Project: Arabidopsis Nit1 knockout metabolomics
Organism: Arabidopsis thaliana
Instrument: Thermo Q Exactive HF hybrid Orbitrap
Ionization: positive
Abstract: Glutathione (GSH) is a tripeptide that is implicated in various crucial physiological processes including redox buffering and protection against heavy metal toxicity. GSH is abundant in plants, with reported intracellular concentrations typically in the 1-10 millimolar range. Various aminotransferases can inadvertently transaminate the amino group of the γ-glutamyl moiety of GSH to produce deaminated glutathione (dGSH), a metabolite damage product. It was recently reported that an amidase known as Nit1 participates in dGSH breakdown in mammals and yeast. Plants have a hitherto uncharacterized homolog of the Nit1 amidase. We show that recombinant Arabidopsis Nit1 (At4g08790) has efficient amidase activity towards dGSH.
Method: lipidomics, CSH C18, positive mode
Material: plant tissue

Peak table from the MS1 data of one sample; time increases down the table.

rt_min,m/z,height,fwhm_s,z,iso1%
0.46,321.1449,5.4e5,2,-,-
0.46,231.0997,5.4e5,2,-,-
0.46,316.2121,5.3e5,3,-,-
0.46,351.1553,5.3e5,2,-,-
0.46,323.2584,4.9e5,2,-,-
0.46,137.0962,4.9e5,2,-,-
0.46,323.1241,4.8e5,2,-,-
0.46,213.0907,4.8e5,2,-,-
0.46,538.1330,4.6e5,2,-,-
0.46,298.1863,4.5e5,2,-,-
0.46,237.1112,4.3e5,5,-,-
0.46,183.1018,4.2e5,2,-,-
0.46,205.0974,4.2e5,6,-,-
0.46,427.1369,4.1e5,3,-,-
0.46,345.1317,4.0e5,2,-,-
0.46,145.0762,4.0e5,2,-,-
0.46,611.2170,3.9e5,2,-,-
0.46,225.1122,3.9e5,2,-,-
0.46,210.0894,3.9e5,2,-,-
0.46,215.1275,3.8e5,2,-,-
0.46,437.1214,3.8e5,3,-,-
0.46,193.1261,3.7e5,2,-,-
0.46,350.2177,3.7e5,2,-,-
0.46,180.1020,3.6e5,2,-,-
0.46,271.0945,3.6e5,2,-,-
0.46,246.1703,3.6e5,2,-,-
0.46,418.2080,3.5e5,2,-,-
0.46,189.1275,3.4e5,2,-,-
0.46,333.1314,3.4e5,2,-,-
0.46,303.1341,3.3e5,2,-,-
0.46,305.2477,3.2e5,2,-,-
0.46,353.1349,3.2e5,2,-,-
0.46,306.0976,3.2e5,2,-,-
0.46,380.1917,3.1e5,2,-,-
0.46,557.2730,3.0e5,2,-,-
0.46,193.1436,1.7e6,2,-,-
0.46,235.1806,1.4e6,2,1,20
0.46,374.0640,1.1e6,2,1,22
0.46,229.1437,9.0e5,2,-,-
0.46,813.2589,6.6e5,2,1,41
0.46,285.1102,6.4e5,2,-,-
0.46,231.1225,6.0e5,2,-,-
0.46,209.1176,5.6e5,2,-,-
0.46,543.3142,5.2e5,2,-,-
0.46,638.2453,5.0e5,2,-,-
0.46,264.1808,4.7e5,1,-,-
0.46,241.1435,4.3e5,3,-,-
0.46,186.1490,3.8e5,3,-,-
0.46,167.1068,3.8e5,4,-,-
0.46,169.1224,3.6e5,2,-,-
0.46,269.1378,3.5e5,2,-,-
0.47,258.1339,2.2e6,2,-,-
0.47,179.0349,1.5e6,2,-,-
0.47,215.9915,1.4e6,2,-,-
0.47,286.1651,1.1e6,2,-,-
0.47,279.0633,1.1e6,2,-,-
0.47,336.1078,9.5e5,2,-,-
0.47,198.1490,6.2e5,2,-,-
0.47,381.1658,6.1e5,2,-,-
0.47,438.2337,5.0e5,2,-,-
0.47,225.0894,4.7e5,1,-,-
0.47,216.1596,4.2e5,2,-,-
0.47,247.1841,4.1e5,2,-,-
0.47,272.1495,4.0e5,3,-,-
0.47,242.1390,3.4e5,2,-,-
0.47,240.0820,3.4e5,2,-,-
0.48,203.1215,3.7e6,2,1,20
0.48,125.9864,1.3e6,3,-,-
0.48,312.1809,3.8e5,4,-,-
0.48,243.1591,3.2e5,2,-,-
0.48,328.1760,3.1e5,4,-,-
0.48,236.1131,3.6e6,2,-,-
0.48,239.1281,3.2e6,2,1,11
0.48,212.1649,1.7e6,2,-,-
0.48,230.1754,1.4e6,2,-,-
0.48,284.1859,1.4e6,2,1,14
0.48,159.0653,1.4e6,2,-,-
0.48,256.1545,1.4e6,2,-,-
0.48,242.1752,1.2e6,2,-,-
0.48,149.1174,1.1e6,2,-,-
0.48,217.1072,1.0e6,2,-,-
0.48,277.0839,9.2e5,2,-,-
0.48,251.1855,6.8e5,2,-,-
0.48,257.0424,6.6e5,2,-,-
0.48,179.1068,5.9e5,3,-,-
0.48,443.1681,4.7e5,3,-,-
0.48,128.0530,4.3e5,1,-,-
0.48,298.1652,3.8e5,4,-,-
0.48,268.1548,3.5e5,3,-,-
0.48,284.1495,3.2e5,3,-,-
0.48,253.1436,3.2e5,5,-,-
0.48,314.1964,3.2e5,3,-,-
0.49,209.2015,2.6e6,2,-,-
0.49,200.1647,1.3e6,2,1,10
0.49,152.0708,1.2e6,2,-,-
0.49,180.0657,1.1e6,2,-,-
0.49,270.1703,4.4e5,4,-,-
0.49,300.1810,4.0e5,4,-,-
0.50,149.0235,2.4e6,2,-,-
0.50,144.9823,6.5e5,11,-,-
0.50,168.1021,5.7e5,2,-,-
0.50,327.1207,4.8e5,2,-,-
0.50,306.1915,4.0e5,2,-,-
0.51,289.2487,2.2e6,3,-,-
0.51,207.1593,1.6e6,2,-,-
0.51,206.0671,1.4e6,2,-,-
0.51,181.1224,9.3e5,4,1,11
0.51,282.1471,6.1e5,2,-,-
0.51,224.1858,5.1e5,1,-,-
0.51,273.1852,4.5e5,2,-,-
0.51,211.1333,3.5e5,3,-,-
0.51,310.2016,3.2e5,6,-,-
0.52,227.1279,9.8e5,2,1,16
0.52,154.1228,6.8e5,1,-,-
0.52,229.1438,6.6e5,2,1,7
0.52,266.1729,4.3e5,2,-,-
0.52,191.1431,3.0e5,2,-,-
0.52,214.1797,9.7e5,2,1,17
0.52,125.9864,9.3e5,6,-,-
0.52,246.1703,7.3e5,2,-,-
0.52,195.1019,6.1e5,2,-,-
0.53,230.2117,1.7e6,2,-,-
0.53,237.1486,6.0e5,3,-,-
0.53,214.9174,5.0e5,16,-,-
0.54,158.0965,2.0e6,2,-,-
0.54,225.1963,1.7e6,2,1,13
0.54,265.1429,3.7e5,6,-,-
0.55,266.1520,3.7e6,3,1,13
0.55,665.4057,3.6e6,2,1,41
0.56,250.1780,3.7e6,3,1,15
0.56,193.1589,9.3e5,4,1,18
0.56,292.2637,6.2e5,2,-,-
0.56,175.1483,6.0e5,3,1,7
0.56,257.1683,5.5e5,2,-,-
0.56,255.9444,4.2e5,17,-,-
0.56,272.2334,3.4e5,3,-,-
0.57,187.1265,2.2e6,2,1,9
0.57,211.1696,1.1e6,3,1,13
0.57,173.1650,8.7e5,2,-,-
0.57,407.2585,3.7e5,3,1,29
0.57,233.1749,3.3e5,1,-,-
0.58,201.0484,6.7e5,2,-,-
0.58,292.1756,5.5e5,2,-,-
0.58,340.2485,4.6e5,2,-,-
0.58,256.0802,6.5e5,2,-,-
0.58,321.2035,6.1e5,2,-,-
0.58,272.0543,4.3e5,2,-,-
0.58,170.1000,3.0e5,2,-,-
0.59,291.1957,2.0e6,4,1,20
0.59,279.0937,1.5e6,2,1,23
0.59,481.2777,5.5e5,2,-,-
0.59,299.2009,5.2e5,7,2,25
0.59,336.2536,4.9e5,1,-,-
0.59,337.1990,3.6e5,2,-,-
0.59,441.2854,3.2e5,2,-,-
0.60,181.1224,1.4e6,2,-,-
0.60,272.2224,7.4e5,2,-,-
0.60,307.2059,4.9e5,2,-,-
0.60,254.2117,3.6e5,1,-,-
0.60,199.1330,3.3e5,1,-,-
0.62,192.1385,3.5e5,8,-,-
0.62,229.0686,3.6e5,2,-,-
0.63,415.2119,1.5e6,2,1,29
0.63,460.2698,1.1e6,2,1,34
0.63,432.2384,7.2e5,2,1,29
0.63,343.2958,6.6e5,2,-,-
0.63,453.1679,4.1e5,2,-,-
0.63,317.2115,3.7e5,5,-,-
0.64,131.1293,6.4e5,6,-,-
0.64,282.9053,4.1e5,15,-,-
0.65,340.2486,3.0e6,2,1,19
0.65,257.1902,2.0e6,2,1,17
0.65,368.2800,1.2e6,2,1,23
0.65,345.2040,6.5e5,2,-,-
0.65,125.9864,6.2e5,6,-,-
0.65,263.0817,6.0e5,2,-,-
0.65,327.0084,5.6e5,2,-,-
0.65,329.0055,5.2e5,2,-,-
0.65,361.1778,4.5e5,2,-,-
0.65,305.2114,3.4e5,2,-,-
0.65,158.1540,3.1e5,2,-,-
0.66,275.2008,3.5e6,2,-,-
0.66,225.1963,2.2e6,2,1,15
0.66,130.1593,2.5e6,3,-,-
0.66,1049.3266,1.4e6,3,2,73
0.66,1049.0764,1.3e6,2,2,110
0.66,1048.8252,5.0e5,2,-,-
0.67,1052.8306,3.8e5,2,2,71
0.69,271.1444,1.0e6,2,-,-
0.69,271.1695,6.5e5,2,-,-
0.69,281.1387,4.6e5,2,-,-
0.69,419.2407,3.0e5,1,-,-
0.70,437.1939,1.9e6,2,1,25
0.70,453.1679,1.8e6,2,1,23
0.70,502.3165,7.0e5,2,-,-
0.70,172.1698,5.9e5,2,-,-
0.70,459.2494,5.0e5,2,-,-
0.70,301.2853,4.7e5,2,-,-
0.70,484.3640,3.7e5,2,-,-
0.70,256.2274,7.7e5,4,1,19
0.71,275.2008,8.0e5,2,-,-
0.71,359.1832,4.2e5,2,-,-
0.71,209.1540,3.8e5,2,-,-
0.72,130.1593,2.5e6,3,-,-
0.72,214.1020,1.0e6,71,-,-
0.72,259.1476,4.5e5,13,-,-
0.73,343.2270,1.4e6,3,1,23
0.73,428.3848,1.0e6,1,-,-
0.73,363.2622,7.1e5,1,-,-
0.73,125.9864,5.5e5,10,-,-
0.73,420.2748,5.1e5,2,-,-
0.73,1045.0764,4.8e5,2,-,-
0.74,214.2522,1.9e6,1,-,-
0.74,438.1972,3.7e5,2,-,-
0.74,427.2668,3.5e5,2,-,-
0.75,509.2726,2.2e6,2,-,-
0.75,504.3171,1.3e6,2,-,-
0.75,277.1800,1.0e6,1,-,-
0.76,293.2113,3.6e6,1,1,17
0.76,149.0235,2.8e6,15,-,-
0.76,301.2165,1.5e6,2,-,-
0.76,230.2480,1.2e6,1,-,-
0.76,690.4346,1.1e6,2,1,50
0.76,338.2690,1.1e6,1,-,-
0.76,601.4165,1.1e6,1,-,-
0.76,373.2529,1.0e6,1,-,-
0.76,1045.3271,9.0e5,3,1,25
0.76,181.1224,8.9e5,2,-,-
0.76,391.2635,7.7e5,1,-,-
0.76,1045.5779,7.1e5,3,-,-
0.76,831.4510,7.1e5,1,-,-
0.76,688.4194,6.4e5,2,-,-
0.76,1045.8285,5.2e5,3,-,-
0.76,276.1988,4.8e5,2,-,-
0.76,316.2848,4.7e5,2,-,-
0.76,315.1938,4.4e5,1,-,-
0.76,275.2007,4.3e5,2,-,-
0.76,313.2376,4.0e5,2,-,-
0.76,615.4047,3.6e5,2,1,41
0.76,1046.0800,3.4e5,3,-,-
0.76,295.2269,3.3e5,1,-,-
0.76,1044.8258,3.2e5,3,-,-
0.76,409.2737,3.2e5,1,-,-
0.77,350.2545,8.9e5,6,1,25
0.79,163.1330,1.4e6,24,-,-
0.80,331.2172,4.4e5,6,1,30
0.80,220.9346,5.2e5,67,-,-
0.84,293.2114,5.2e5,3,1,22
0.88,279.1018,7.3e5,3,1,16
0.88,322.2380,5.0e5,4,1,20
0.88,370.2017,3.1e5,4,1,28
0.89,599.4103,2.9e6,4,1,45
0.89,149.0235,2.7e6,4,-,-
0.89,373.2529,7.0e5,3,1,27
0.89,391.2636,6.8e5,4,1,33
0.89,221.1174,6.0e5,4,1,14
0.89,277.1802,4.3e5,4,1,17
0.89,294.2067,4.0e5,4,-,-
0.91,518.3248,9.1e5,6,1,28
0.91,244.2275,3.3e5,5,-,-
0.94,141.0005,3.1e6,19,-,-
0.95,309.2215,4.9e5,4,1,27
0.95,287.2009,3.0e5,3,-,-
0.95,327.2322,1.1e6,4,1,27
0.95,316.2849,7.1e5,6,1,20
0.97,316.2275,4.9e5,4,1,29
0.97,344.2588,3.1e5,3,1,28
0.99,304.3003,8.1e5,4,1,22
0.99,221.1174,4.5e5,3,-,-
1.00,294.2067,2.2e6,3,1,18
1.00,322.2380,4.8e5,3,1,25
1.01,308.2562,2.8e6,4,1,18
1.01,268.2637,2.6e6,4,1,18
1.02,267.1859,3.2e6,7,1,12
1.03,810.5006,5.0e5,6,-,-
1.03,480.3535,3.4e5,3,1,26
1.04,422.3744,8.3e5,4,1,32
1.04,692.4508,3.3e5,4,1,38
1.05,267.1729,6.0e5,3,1,17
1.05,367.2458,5.4e5,3,1,23
1.06,520.3404,2.8e6,4,1,28
1.06,815.4562,7.7e5,5,1,42
1.06,537.3040,5.6e5,3,1,35
1.06,532.3487,3.5e5,3,1,30
1.08,383.2584,1.1e6,4,1,33
1.09,271.2271,4.2e5,5,1,24
1.09,478.2933,4.0e5,3,1,27
1.10,599.4102,3.2e6,21,1,45
1.10,567.2934,3.4e5,3,1,32
1.10,286.2381,3.4e5,2,-,-
1.11,358.2016,3.7e6,3,1,22
1.11,335.1256,1.7e6,3,1,19
1.11,340.2826,4.5e5,4,1,24
1.11,351.0998,3.3e5,2,1,12
1.13,318.3006,3.4e6,3,1,19
1.14,537.3043,3.9e5,3,1,31
1.14,520.3403,2.0e6,3,1,30
1.14,613.4105,1.9e6,4,1,40
1.14,820.5218,1.1e6,4,1,54
1.14,775.4638,6.1e5,4,1,48
1.14,371.2497,3.3e5,2,-,-
1.15,268.1940,1.7e6,3,-,-
1.15,466.2934,7.0e5,4,1,22
1.15,184.0998,6.5e5,3,1,13
1.15,982.5746,3.3e5,4,1,55
1.17,478.2934,3.4e5,3,1,33
1.19,357.3004,4.8e5,5,1,22
1.20,397.2931,1.2e6,5,1,16
1.20,399.2511,1.0e6,3,1,18
1.20,385.1787,3.9e5,3,1,18
1.21,205.0862,2.7e6,4,1,13
1.21,299.2009,7.0e5,9,2,38
1.21,317.1151,4.1e5,4,1,14
1.21,366.2642,3.2e5,4,1,31
1.23,674.4402,3.8e6,4,1,38
1.23,264.2536,2.2e6,3,1,15
1.23,269.2090,4.9e5,3,1,17
1.23,295.2271,4.7e5,3,-,-
1.24,292.2848,9.5e5,2,1,13
1.24,308.2797,9.5e5,3,1,21
1.24,291.2533,5.9e5,3,1,18
1.24,383.2583,5.4e5,5,1,28
1.26,418.3530,2.6e6,3,1,26
1.26,488.2752,2.1e6,3,1,28
1.26,390.3218,2.0e6,3,1,21
1.26,355.2847,1.9e6,3,1,20
1.26,373.2952,1.4e6,4,1,26
1.26,510.2573,9.1e5,3,1,26
1.26,815.4559,6.9e5,3,1,42
1.26,411.2511,4.6e5,3,1,23
1.26,417.3346,3.4e5,6,1,27
1.27,615.4050,4.8e5,15,1,44
1.27,632.3924,4.2e5,3,1,33
1.28,471.3798,3.6e5,3,1,26
1.29,141.0005,2.9e6,17,-,-
1.32,530.3481,1.5e6,3,1,30
1.32,485.2901,1.1e6,3,1,38
1.32,1045.3276,3.0e6,5,1,17
1.32,1045.0770,2.6e6,5,2,108
1.32,502.3167,2.1e6,3,1,30
1.32,1045.8284,1.9e6,5,1,6
1.32,1044.8264,1.1e6,5,-,-
1.36,1048.5809,1.5e6,2,2,90
1.36,1048.8314,1.4e6,3,1,26
1.36,1049.3326,6.8e5,4,1,14
1.36,663.3724,5.1e5,9,1,37
1.36,1048.3302,4.9e5,5,-,-
1.36,678.4352,4.6e5,3,1,32
1.36,327.1527,3.4e5,3,-,-
1.36,843.4868,3.3e5,3,1,45
1.36,675.3723,3.2e5,2,1,36
1.38,496.3403,2.8e6,3,1,24
1.39,797.4454,3.4e5,5,1,47
1.41,395.2772,3.6e6,2,1,23
1.41,409.2741,2.3e6,4,1,27
1.41,672.4243,1.7e6,5,1,44
1.41,390.3217,1.2e6,2,1,24
1.41,522.3561,5.0e5,3,1,25
1.41,355.2846,4.8e5,3,1,26
1.41,302.3055,3.4e5,4,-,-
1.42,784.4768,2.0e6,2,1,41
1.42,418.3531,9.5e5,2,1,28
1.42,454.2932,5.4e5,2,1,24
1.42,373.2953,4.4e5,3,1,25
1.44,141.0006,3.0e6,34,1,6
1.44,163.1330,1.3e6,31,-,-
1.46,829.4720,3.6e5,3,1,49
1.46,288.9222,3.4e5,57,-,-
1.47,332.3315,1.5e6,3,1,26
1.47,273.2062,3.2e5,3,1,23
1.48,615.2459,5.3e5,3,1,57
1.49,349.2529,1.0e6,3,-,-
1.49,305.2478,7.6e5,6,1,20
1.51,300.2900,6.1e5,3,1,18
1.52,619.4357,4.9e5,3,1,41
1.52,825.4772,3.4e6,3,1,46
1.52,820.5219,2.1e6,3,1,45
1.52,403.2331,6.9e5,2,1,27
1.52,228.2325,6.7e5,3,1,12
1.52,641.4421,5.8e5,3,1,40
1.52,425.2150,5.4e5,2,1,20
1.52,448.2909,4.8e5,2,1,26
1.52,766.5320,3.6e5,3,1,47
1.52,522.3559,3.5e5,3,1,33
1.52,810.5592,3.2e5,3,1,32
1.55,1041.3292,2.8e6,5,2,69
1.55,1041.0789,2.2e6,6,2,122
1.55,1040.8276,1.0e6,5,-,-
1.55,722.5060,5.8e5,4,1,40
1.55,678.4806,5.3e5,3,1,45
1.55,293.2478,9.2e5,3,1,25
1.55,801.4771,4.3e5,4,1,52
1.55,485.2903,3.3e5,3,1,33
1.57,510.3561,3.3e6,3,1,25
1.57,698.4381,7.2e5,3,1,35
1.57,634.4532,7.0e5,3,1,40
1.57,360.2540,3.6e5,3,1,25
1.57,532.3374,3.3e5,3,1,26
1.58,546.4008,8.9e5,3,1,29
1.58,590.4269,8.4e5,3,1,31
